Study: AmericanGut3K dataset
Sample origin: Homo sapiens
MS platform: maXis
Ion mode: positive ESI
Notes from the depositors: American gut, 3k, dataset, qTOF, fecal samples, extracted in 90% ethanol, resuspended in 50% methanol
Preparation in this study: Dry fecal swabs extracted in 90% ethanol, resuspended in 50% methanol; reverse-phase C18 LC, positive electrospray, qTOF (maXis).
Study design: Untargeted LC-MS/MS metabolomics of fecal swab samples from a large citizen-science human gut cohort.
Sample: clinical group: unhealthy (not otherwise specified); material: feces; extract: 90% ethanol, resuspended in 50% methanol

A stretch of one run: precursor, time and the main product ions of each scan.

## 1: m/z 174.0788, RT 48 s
98.999, 34; 108.893, 44
115.024, 56; 121.034, 53
127.068, 37; 132.096, 48
140.950, 28; 143.081, 31
174.080, 100

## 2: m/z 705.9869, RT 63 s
210.900, 5; 287.940, 7
353.968, 4; 446.991, 5
461.094, 5; 512.799, 4
513.241, 6; 571.580, 5
579.999, 4; 586.913, 4
602.029, 11; 610.519, 5
644.014, 100; 655.869, 5
657.076, 5; 676.608, 5
683.873, 4; 705.983, 46

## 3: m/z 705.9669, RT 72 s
84.959, 10; 229.911, 10
269.942, 10; 327.966, 7
344.010, 8; 349.237, 8
409.920, 6; 419.068, 19
443.994, 7; 475.986, 8
518.008, 11; 544.967, 7
581.978, 10; 602.024, 33
603.021, 7; 644.013, 100
644.995, 16; 672.197, 8

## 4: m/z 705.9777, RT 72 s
111.045, 9; 247.940, 8
284.718, 7; 300.837, 10
360.978, 7; 363.972, 7
434.054, 8; 460.978, 8
520.095, 10; 555.938, 7
562.630, 10; 602.023, 31
614.525, 7; 622.046, 13
643.931, 9; 644.009, 100
645.002, 20; 705.981, 70

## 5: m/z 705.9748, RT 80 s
84.080, 6; 84.102, 8
246.913, 6; 248.913, 8
354.950, 7; 371.970, 7
493.197, 6; 499.994, 6
574.862, 8; 602.031, 14
615.117, 5; 644.003, 100
644.988, 8; 645.022, 18
645.980, 6; 646.197, 7
685.134, 6; 705.984, 21

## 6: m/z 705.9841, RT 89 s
227.920, 8; 229.918, 7
247.931, 12; 387.057, 12
403.890, 9; 456.906, 9
519.956, 7; 569.085, 16
602.015, 13; 603.012, 8
610.415, 9; 642.345, 7
644.016, 100; 645.033, 12
646.011, 8; 657.963, 7
685.106, 10; 705.981, 42

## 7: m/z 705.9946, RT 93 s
86.097, 6; 185.027, 6
288.883, 8; 322.213, 5
326.806, 9; 379.912, 5
541.534, 6; 562.000, 5
563.027, 6; 602.018, 15
621.924, 10; 622.023, 6
634.768, 7; 644.009, 100
645.005, 21; 645.985, 6
646.026, 6; 687.038, 5

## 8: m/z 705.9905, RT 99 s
86.908, 7; 186.063, 8
226.068, 7; 230.916, 10
307.043, 10; 310.040, 7
424.032, 7; 454.006, 11
581.993, 8; 602.024, 19
612.854, 8; 625.370, 7
644.012, 100; 645.034, 18
647.034, 9; 655.873, 7
677.916, 12; 705.984, 73

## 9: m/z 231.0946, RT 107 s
130.087, 58; 138.120, 72
145.074, 49; 172.980, 53
190.983, 53; 196.993, 100
204.899, 44; 219.935, 58
221.990, 65

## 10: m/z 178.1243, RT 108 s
118.940, 5; 119.051, 29
139.004, 8; 154.946, 11
155.978, 9; 162.091, 7
168.016, 17; 178.122, 100

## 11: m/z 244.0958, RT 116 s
95.087, 8; 98.095, 18
108.044, 14; 115.038, 11
123.063, 9; 124.084, 14
140.144, 8; 166.201, 11
178.120, 8; 179.039, 8
183.065, 10; 204.024, 11
216.094, 12; 219.057, 8
222.160, 13; 227.018, 12
240.934, 12; 244.099, 100

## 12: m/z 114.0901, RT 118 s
90.949, 33; 97.062, 9
108.955, 7; 109.958, 4
114.092, 100

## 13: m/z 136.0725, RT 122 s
113.104, 9; 119.047, 7
136.072, 100

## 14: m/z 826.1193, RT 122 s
132.084, 3; 144.077, 3
146.063, 6; 188.070, 32
189.070, 3; 190.978, 4
204.978, 3; 205.097, 38
245.934, 5; 290.926, 5
310.999, 3; 393.974, 12
475.989, 4; 540.018, 7
540.996, 4; 558.014, 7
622.031, 100; 623.032, 15

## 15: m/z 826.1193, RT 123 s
144.085, 3; 146.060, 5
188.070, 14; 189.070, 3
205.097, 19; 256.991, 2
287.954, 2; 352.957, 2
383.146, 3; 413.979, 4
415.971, 2; 540.013, 10
558.016, 5; 621.964, 3
622.029, 100; 623.031, 19
623.844, 2; 624.029, 3

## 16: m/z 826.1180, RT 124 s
188.070, 23; 205.096, 27
206.098, 3; 245.936, 2
393.963, 2; 411.981, 2
413.975, 2; 456.217, 2
475.988, 3; 540.005, 4
558.010, 5; 622.028, 100
623.032, 13; 624.032, 5

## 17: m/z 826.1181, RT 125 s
188.069, 24; 205.096, 27
206.097, 2; 207.101, 2
227.924, 4; 247.982, 2
274.935, 3; 290.939, 3
314.044, 3; 351.965, 2
415.978, 4; 447.158, 2
477.989, 4; 540.003, 6
558.006, 3; 622.028, 100
623.029, 17; 655.286, 2

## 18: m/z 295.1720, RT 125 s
102.090, 9; 129.099, 12
152.070, 9; 162.090, 9
164.072, 9; 165.133, 10
181.100, 9; 209.145, 12
220.121, 9; 240.074, 10
245.133, 17; 269.064, 11
275.102, 9; 275.164, 9
278.139, 9; 288.103, 9
293.177, 9; 295.173, 100

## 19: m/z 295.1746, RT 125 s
97.063, 5; 113.072, 10
114.054, 8; 136.070, 5
160.037, 7; 166.084, 5
196.085, 5; 206.127, 10
249.097, 6; 261.125, 8
275.032, 5; 276.133, 6
278.104, 5; 279.068, 7
293.081, 7; 293.128, 5
293.165, 5; 295.175, 100

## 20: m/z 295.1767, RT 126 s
96.042, 7; 111.041, 6
113.067, 15; 131.094, 8
137.067, 6; 151.025, 6
163.038, 6; 174.087, 6
206.125, 10; 212.085, 7
219.120, 8; 261.122, 8
277.166, 10; 278.115, 13
278.151, 10; 279.036, 7
293.151, 8; 295.175, 100

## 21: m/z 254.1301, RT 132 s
88.045, 6; 89.059, 28
103.038, 26; 121.080, 8
125.058, 6; 133.081, 18
147.064, 8; 156.991, 7
159.044, 6; 160.076, 6
165.053, 6; 207.124, 52
212.082, 6; 215.014, 7
220.059, 7; 227.174, 8
239.148, 100; 240.948, 6

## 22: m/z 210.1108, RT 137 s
96.040, 5; 122.023, 5
136.956, 5; 148.079, 10
150.061, 3; 163.070, 4
164.120, 4; 175.094, 6
176.978, 5; 188.053, 5
190.085, 5; 192.112, 5
193.036, 6; 196.058, 4
197.029, 4; 205.952, 4
208.120, 8; 210.112, 100

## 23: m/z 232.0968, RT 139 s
84.081, 8; 98.060, 6
124.992, 6; 129.100, 6
139.050, 9; 142.078, 9
151.059, 7; 152.060, 8
159.070, 9; 175.062, 7
179.102, 9; 188.069, 7
190.082, 9; 201.142, 8
203.016, 11; 204.105, 13
215.058, 10; 232.093, 100

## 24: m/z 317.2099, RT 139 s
84.079, 18; 101.060, 26
129.102, 19; 143.087, 17
154.125, 25; 159.064, 18
161.131, 17; 172.130, 93
176.093, 48; 185.088, 18
191.075, 18; 197.132, 23
267.072, 28; 268.104, 30
299.118, 20; 301.112, 18
315.149, 27; 317.207, 100

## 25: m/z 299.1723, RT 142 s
86.098, 8; 89.060, 23
103.077, 8; 116.070, 4
126.090, 5; 133.083, 6
148.069, 4; 166.051, 5
168.091, 6; 177.109, 9
180.063, 7; 208.153, 4
252.146, 7; 281.149, 8
283.133, 6; 283.175, 100
297.154, 13; 299.169, 24

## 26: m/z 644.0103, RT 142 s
171.105, 10; 188.088, 7
207.056, 7; 280.071, 7
295.064, 6; 324.154, 7
351.185, 8; 435.979, 7
468.999, 8; 479.085, 8
490.015, 8; 516.615, 14
531.143, 8; 551.285, 9
561.994, 7; 620.304, 9
627.301, 8; 644.013, 100

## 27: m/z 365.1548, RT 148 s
116.069, 5; 156.077, 4
161.056, 5; 177.024, 5
178.147, 5; 180.121, 6
195.123, 4; 261.078, 4
279.148, 5; 286.144, 5
289.056, 5; 305.157, 12
322.850, 6; 325.202, 4
341.058, 4; 350.188, 5
363.162, 100; 365.157, 33

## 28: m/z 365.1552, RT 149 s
255.742, 3; 305.156, 14
306.162, 4; 339.165, 2
363.163, 100

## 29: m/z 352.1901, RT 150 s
110.069, 7; 146.104, 8
167.067, 13; 173.006, 7
177.090, 7; 182.019, 8
188.119, 11; 194.087, 8
230.120, 10; 234.080, 7
257.051, 8; 276.107, 9
283.019, 8; 293.136, 8
295.980, 8; 349.185, 24
350.128, 17; 350.187, 100

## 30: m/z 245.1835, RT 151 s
79.053, 5; 84.078, 5
86.096, 100; 96.044, 9
99.045, 6; 102.091, 5
132.101, 15; 142.951, 5
144.022, 5; 144.957, 4
155.069, 4; 159.092, 4
174.082, 4; 182.162, 5
184.058, 5; 199.173, 3
229.112, 3; 245.185, 36

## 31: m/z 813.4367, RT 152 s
171.112, 15; 173.130, 11
199.109, 23; 200.106, 7
201.122, 17; 256.167, 8
284.163, 13; 296.154, 8
300.162, 10; 302.171, 21
313.195, 8; 314.167, 15
415.238, 7; 500.257, 10
500.301, 7; 512.270, 25
777.420, 8; 813.429, 100

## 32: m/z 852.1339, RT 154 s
158.096, 70; 168.079, 10
214.089, 26; 226.924, 14
231.020, 11; 231.113, 100
232.116, 24; 234.126, 12
235.093, 13; 294.087, 11
342.132, 10; 361.191, 10
386.021, 10; 493.004, 14
622.029, 66; 623.037, 25
667.620, 14; 732.445, 11

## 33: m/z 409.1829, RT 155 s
151.128, 6; 179.084, 5
243.113, 6; 277.168, 8
282.151, 6; 289.184, 6
291.052, 6; 295.134, 6
312.192, 5; 317.167, 6
323.086, 7; 352.173, 8
354.369, 6; 389.153, 7
401.653, 7; 403.091, 7
407.187, 90; 409.182, 100

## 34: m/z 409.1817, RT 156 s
88.048, 4; 136.036, 3
195.054, 4; 212.081, 4
219.075, 3; 233.161, 3
258.889, 3; 277.079, 5
297.793, 4; 314.013, 3
320.113, 4; 349.179, 3
363.168, 4; 369.069, 3
391.149, 4; 407.086, 5
407.188, 100; 409.185, 89

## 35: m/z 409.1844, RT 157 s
338.261, 2; 349.186, 7
350.184, 3; 407.091, 2
407.188, 100; 409.188, 15

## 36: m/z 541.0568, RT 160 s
156.011, 52; 158.007, 3
270.985, 3; 271.032, 100
271.117, 3; 272.034, 13
273.029, 13; 293.009, 2

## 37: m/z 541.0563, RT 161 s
92.049, 3; 156.010, 54
159.874, 2; 204.180, 2
207.072, 2; 271.030, 100
271.105, 3; 272.034, 14
273.027, 13; 274.030, 5
336.102, 2; 349.025, 2
490.155, 2; 522.227, 2

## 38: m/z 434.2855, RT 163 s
89.059, 45; 90.063, 3
131.070, 2; 133.085, 42
134.090, 3; 177.112, 29
178.113, 2; 221.137, 7
265.165, 3; 309.188, 2
327.199, 3; 371.226, 5
415.254, 100; 416.257, 22
417.262, 5; 432.280, 38

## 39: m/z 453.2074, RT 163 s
128.005, 3; 140.068, 3
161.007, 4; 168.092, 5
194.124, 3; 224.118, 4
268.069, 4; 271.030, 4
278.157, 4; 329.049, 4
330.996, 4; 361.715, 4
388.924, 4; 393.204, 4
425.101, 7; 431.152, 5
451.216, 55; 453.211, 100

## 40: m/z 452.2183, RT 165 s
141.020, 5; 220.103, 5
221.866, 5; 277.097, 8
280.125, 7; 301.100, 5
301.122, 5; 330.199, 5
356.113, 5; 377.096, 5
393.211, 59; 394.210, 11
407.193, 8; 413.235, 6
428.494, 6; 443.264, 5
450.224, 5; 452.220, 100

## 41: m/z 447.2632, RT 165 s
89.058, 27; 103.039, 21
133.084, 11; 147.064, 10
177.115, 10; 188.072, 6
191.090, 11; 213.147, 6
235.112, 8; 293.008, 6
356.175, 6; 383.225, 10
393.206, 17; 429.173, 9
429.229, 100; 431.233, 6
445.224, 7; 445.278, 8

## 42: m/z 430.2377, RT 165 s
89.058, 30; 90.061, 4
103.036, 6; 107.071, 3
133.085, 43; 175.094, 5
177.112, 17; 221.137, 11
265.169, 4; 266.158, 4
279.145, 4; 327.190, 5
371.225, 4; 385.201, 3
397.252, 3; 415.171, 3
415.254, 100; 416.257, 11

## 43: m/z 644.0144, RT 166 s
264.053, 7; 303.075, 8
331.171, 8; 345.001, 8
361.012, 10; 369.153, 8
369.221, 8; 417.112, 7
543.017, 8; 589.489, 7
602.018, 20; 603.992, 7
625.283, 8; 637.977, 7
641.006, 23; 641.224, 9
642.200, 9; 644.011, 100

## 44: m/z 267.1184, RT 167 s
123.120, 6; 135.044, 9
135.077, 10; 144.080, 9
157.099, 8; 174.084, 7
205.129, 5; 214.165, 12
219.175, 8; 230.167, 11
238.999, 11; 248.091, 9
250.100, 8; 253.123, 9
265.192, 8; 267.120, 100

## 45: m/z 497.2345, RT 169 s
169.053, 4; 189.054, 4
224.025, 6; 225.079, 4
249.063, 7; 249.119, 5
287.112, 4; 331.230, 5
402.140, 4; 434.199, 5
438.909, 5; 453.089, 4
469.161, 4; 489.716, 5
494.204, 5; 495.144, 4
495.241, 49; 497.232, 100

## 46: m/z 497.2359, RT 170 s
127.071, 4; 172.070, 5
178.096, 5; 182.093, 4
227.129, 5; 234.888, 4
247.123, 4; 252.079, 6
289.990, 4; 305.087, 5
379.046, 4; 415.189, 5
437.243, 6; 438.237, 5
494.286, 5; 495.177, 7
495.242, 100; 497.235, 80

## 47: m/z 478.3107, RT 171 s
89.058, 31; 131.070, 2
133.086, 40; 134.087, 3
177.111, 15; 221.137, 12
239.148, 3; 265.166, 6
309.190, 3; 353.215, 3
371.227, 5; 415.252, 2
441.271, 2; 459.280, 100
460.285, 22; 461.287, 8
476.306, 49; 478.313, 5

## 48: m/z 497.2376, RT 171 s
437.103, 2; 437.237, 8
438.230, 2; 494.207, 2
495.241, 100; 497.235, 14

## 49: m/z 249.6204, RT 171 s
82.074, 52; 139.047, 100
163.026, 95; 166.012, 57
181.071, 38; 182.175, 43
186.123, 35; 189.036, 50
204.107, 40; 205.089, 62
205.139, 63; 207.066, 65
207.134, 75; 212.208, 38
215.034, 38; 227.092, 55
231.037, 37; 245.965, 52

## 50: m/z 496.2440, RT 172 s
98.096, 9; 169.045, 9
169.215, 12; 175.114, 12
177.994, 12; 236.991, 11
265.088, 13; 299.012, 9
351.169, 10; 377.066, 11
415.181, 13; 437.236, 63
438.230, 28; 468.784, 10
493.155, 10; 493.226, 15
493.277, 17; 496.238, 100

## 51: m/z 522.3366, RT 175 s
89.059, 49; 90.062, 3
131.070, 3; 133.085, 47
134.089, 4; 177.111, 22
178.114, 2; 221.137, 4
265.161, 3; 283.176, 3
415.257, 3; 459.277, 4
503.220, 2; 503.306, 88
504.310, 24; 505.316, 5
520.331, 100; 522.338, 5

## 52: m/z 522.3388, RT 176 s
89.059, 28; 131.071, 3
133.085, 33; 134.088, 2
177.112, 19; 178.116, 2
221.139, 6; 265.167, 3
283.175, 2; 353.218, 3
415.251, 2; 459.279, 3
503.306, 100; 504.308, 26
505.303, 4; 520.332, 72
522.337, 5

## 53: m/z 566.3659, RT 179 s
89.059, 37; 133.085, 34
175.100, 2; 177.111, 12
178.114, 2; 221.138, 5
265.159, 3; 353.221, 2
459.280, 3; 503.298, 4
547.332, 74; 548.334, 17
549.341, 5; 564.360, 100
566.360, 6

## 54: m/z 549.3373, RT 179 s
87.042, 9; 89.059, 59
90.063, 4; 133.084, 80
175.096, 7; 177.113, 37
178.119, 3; 221.138, 18
222.137, 3; 265.166, 8
309.191, 11; 353.216, 8
397.237, 3; 459.282, 3
503.301, 4; 547.262, 4
547.333, 100; 549.331, 8

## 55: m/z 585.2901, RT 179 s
86.098, 10; 111.074, 9
147.068, 10; 147.114, 11
197.138, 13; 318.083, 10
337.347, 10; 358.173, 10
411.728, 11; 411.803, 9
444.152, 9; 485.034, 10
486.084, 11; 537.116, 10
568.201, 11; 583.207, 15
583.296, 76; 585.286, 100

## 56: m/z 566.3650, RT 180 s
87.043, 3; 89.058, 25
133.085, 29; 134.087, 2
177.111, 11; 221.138, 4
503.311, 2; 547.331, 55
548.333, 13; 549.332, 4
564.359, 100; 566.364, 5

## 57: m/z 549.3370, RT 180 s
89.058, 59; 131.069, 5
133.085, 98; 134.090, 5
175.094, 5; 177.111, 35
178.116, 7; 221.136, 20
265.164, 5; 283.179, 3
309.192, 6; 327.201, 3
353.219, 4; 371.236, 4
441.262, 5; 503.304, 3
547.227, 3; 547.333, 100

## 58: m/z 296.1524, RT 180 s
106.050, 7; 128.975, 9
129.071, 7; 142.074, 7
165.060, 13; 201.128, 7
207.150, 9; 267.103, 7
274.081, 12; 277.119, 9
277.189, 7; 279.099, 8
279.168, 11; 287.110, 10
293.182, 9; 294.138, 10
294.170, 10; 296.150, 100

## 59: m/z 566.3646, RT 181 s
87.043, 7; 89.058, 29
117.094, 3; 131.070, 2
133.084, 39; 175.093, 2
177.112, 11; 178.114, 3
221.137, 4; 327.204, 2
353.219, 3; 397.247, 3
503.304, 2; 547.332, 58
548.337, 18; 549.329, 2
564.358, 100; 566.362, 9

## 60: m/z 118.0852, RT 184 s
115.055, 10; 118.084, 100
